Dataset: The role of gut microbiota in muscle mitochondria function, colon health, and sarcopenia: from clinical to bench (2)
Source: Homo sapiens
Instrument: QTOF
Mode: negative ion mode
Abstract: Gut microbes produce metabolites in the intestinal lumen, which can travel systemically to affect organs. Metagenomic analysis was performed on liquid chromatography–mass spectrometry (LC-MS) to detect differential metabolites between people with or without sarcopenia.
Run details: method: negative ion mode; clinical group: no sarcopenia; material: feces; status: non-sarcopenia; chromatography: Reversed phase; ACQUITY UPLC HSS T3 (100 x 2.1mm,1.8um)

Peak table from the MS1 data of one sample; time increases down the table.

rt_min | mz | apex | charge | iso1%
3.62 | 254.103 | 3.7e2 | - | -
3.62 | 89.007 | 3.6e2 | - | -
3.62 | 189.858 | 3.0e2 | - | -
3.63 | 290.118 | 1.1e3 | - | -
3.63 | 389.124 | 5.8e2 | - | -
3.63 | 243.897 | 4.5e2 | - | -
3.64 | 485.100 | 7.7e2 | - | -
3.64 | 430.087 | 7.2e2 | - | -
3.64 | 271.948 | 4.2e2 | - | -
3.64 | 394.110 | 4.0e2 | - | -
3.64 | 259.120 | 4.0e2 | - | -
3.64 | 492.077 | 3.9e2 | - | -
3.64 | 323.901 | 3.2e2 | - | -
3.65 | 121.029 | 4.7e2 | - | -
3.65 | 247.118 | 4.4e2 | - | -
3.65 | 97.960 | 3.2e2 | - | -
3.66 | 217.108 | 1.1e3 | - | -
3.66 | 171.066 | 2.5e2 | - | -
3.66 | 253.071 | 9.0e2 | - | -
3.66 | 209.082 | 5.2e2 | - | -
3.66 | 146.024 | 3.6e2 | - | -
3.67 | 817.338 | 2.0e3 | - | -
3.67 | 384.140 | 1.6e3 | 1 | 20
3.67 | 357.122 | 1.5e3 | - | -
3.67 | 259.145 | 1.5e3 | - | -
3.67 | 165.056 | 1.4e3 | - | -
3.67 | 136.077 | 9.5e2 | - | -
3.67 | 277.155 | 7.5e2 | - | -
3.67 | 419.112 | 6.6e2 | - | -
3.67 | 359.119 | 5.1e2 | - | -
3.67 | 203.887 | 2.7e2 | - | -
3.68 | 269.952 | 6.7e2 | - | -
3.68 | 303.135 | 5.5e2 | - | -
3.70 | 181.086 | 7.8e2 | - | -
3.70 | 389.967 | 6.5e2 | - | -
3.70 | 351.993 | 6.0e2 | - | -
3.70 | 389.179 | 5.8e2 | - | -
3.70 | 387.968 | 5.6e2 | - | -
3.70 | 145.862 | 3.5e2 | - | -
3.70 | 353.990 | 3.1e2 | - | -
3.71 | 99.082 | 6.9e2 | - | -
3.71 | 367.969 | 3.2e2 | - | -
3.71 | 256.822 | 3.2e2 | - | -
3.71 | 269.113 | 6.3e2 | - | -
3.71 | 365.972 | 6.3e2 | - | -
3.71 | 544.243 | 6.0e2 | - | -
3.72 | 479.214 | 6.0e2 | - | -
3.72 | 543.292 | 3.3e2 | - | -
3.72 | 317.152 | 3.1e2 | - | -
3.73 | 426.187 | 6.4e2 | - | -
3.73 | 268.166 | 4.0e2 | - | -
3.74 | 223.841 | 6.3e2 | - | -
3.76 | 485.102 | 7.7e2 | - | -
3.76 | 468.245 | 6.7e2 | - | -
3.77 | 164.035 | 1.8e3 | - | -
3.77 | 120.046 | 1.3e3 | - | -
3.77 | 309.133 | 9.3e2 | - | -
3.77 | 261.134 | 9.3e2 | - | -
3.77 | 400.037 | 9.3e2 | - | -
3.77 | 374.145 | 8.5e2 | - | -
3.77 | 111.082 | 8.0e2 | - | -
3.77 | 372.128 | 6.2e2 | - | -
3.77 | 206.082 | 5.5e2 | - | -
3.77 | 345.109 | 5.0e2 | - | -
3.77 | 161.061 | 5.0e2 | - | -
3.77 | 297.946 | 4.8e2 | - | -
3.77 | 92.051 | 3.9e2 | - | -
3.77 | 333.922 | 3.8e2 | - | -
3.77 | 458.083 | 3.5e2 | - | -
3.77 | 210.999 | 3.1e2 | - | -
3.78 | 483.118 | 6.3e2 | - | -
3.79 | 410.145 | 1.4e3 | - | -
3.79 | 281.248 | 7.6e2 | - | -
3.79 | 383.126 | 5.4e2 | - | -
3.79 | 135.046 | 5.3e2 | - | -
3.79 | 295.122 | 4.7e2 | - | -
3.79 | 133.033 | 4.7e2 | - | -
3.79 | 381.110 | 4.6e2 | - | -
3.79 | 393.892 | 4.5e2 | - | -
3.79 | 472.010 | 3.3e2 | - | -
3.80 | 165.056 | 1.3e3 | - | -
3.80 | 408.129 | 8.1e2 | - | -
3.80 | 259.118 | 4.9e2 | - | -
3.80 | 345.133 | 4.0e2 | - | -
3.80 | 198.907 | 4.0e2 | - | -
3.80 | 981.016 | 3.9e2 | - | -
3.80 | 329.103 | 3.2e2 | - | -
3.81 | 146.966 | 1.1e3 | - | -
3.81 | 209.949 | 8.2e2 | - | -
3.81 | 730.306 | 5.5e2 | - | -
3.81 | 217.850 | 4.0e2 | - | -
3.81 | 220.846 | 4.7e2 | - | -
3.81 | 359.076 | 3.6e2 | - | -
3.81 | 201.025 | 3.6e2 | - | -
3.81 | 229.108 | 3.5e2 | - | -
3.82 | 219.124 | 4.1e2 | - | -
3.83 | 303.135 | 4.0e2 | - | -
3.84 | 357.118 | 1.4e3 | - | -
3.84 | 257.009 | 4.9e2 | - | -
3.84 | 145.862 | 2.9e2 | - | -
